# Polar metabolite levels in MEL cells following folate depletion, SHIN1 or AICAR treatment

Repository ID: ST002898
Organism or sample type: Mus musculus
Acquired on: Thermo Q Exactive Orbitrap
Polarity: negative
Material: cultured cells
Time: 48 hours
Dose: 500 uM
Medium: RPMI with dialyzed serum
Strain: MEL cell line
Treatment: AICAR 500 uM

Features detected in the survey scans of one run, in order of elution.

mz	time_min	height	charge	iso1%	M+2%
361.039	4.71	4.0e5	-	-	-
73.996	4.71	3.6e5	-	-	-
477.069	4.71	2.9e5	-	-	-
254.030	4.71	2.5e5	-	-	-
199.072	4.71	2.2e5	-	-	-
330.015	4.71	2.2e5	-	-	-
74.997	4.71	1.2e5	-	-	-
321.082	4.71	9.9e4	-	-	-
312.041	4.71	8.0e4	-	-	-
85.029	4.74	4.8e5	-	-	-
152.980	4.74	4.7e5	-	-	-
498.109	4.74	4.2e5	-	-	-
290.056	4.74	3.5e5	-	-	-
440.068	4.74	3.1e5	-	-	-
432.118	4.74	2.9e5	-	-	-
104.035	4.74	2.9e5	-	-	-
132.030	4.74	2.7e5	-	-	-
182.994	4.74	2.3e5	-	-	-
191.039	4.74	2.1e5	-	-	-
243.050	4.74	2.0e5	-	-	-
171.030	4.74	1.8e5	-	-	-
347.062	4.74	1.4e5	-	-	-
240.051	4.74	1.1e5	-	-	-
82.030	4.74	9.3e4	-	-	-
351.019	4.74	9.2e4	-	-	-
261.048	4.74	8.9e4	-	-	-
251.078	4.74	8.3e4	-	-	-
365.072	4.74	7.5e4	-	-	-
243.012	4.76	1.1e6	1	9	-
379.068	4.76	6.9e5	1	16	-
210.040	4.76	3.6e5	-	-	-
111.008	4.76	3.0e5	-	-	-
477.051	4.76	2.4e5	-	-	-
677.046	4.76	1.9e5	-	-	-
275.058	4.76	1.7e5	-	-	-
440.141	4.76	1.6e5	-	-	-
378.072	4.76	1.6e5	-	-	-
228.051	4.76	1.3e5	-	-	-
166.051	4.76	1.3e5	-	-	-
89.002	4.76	1.3e5	-	-	-
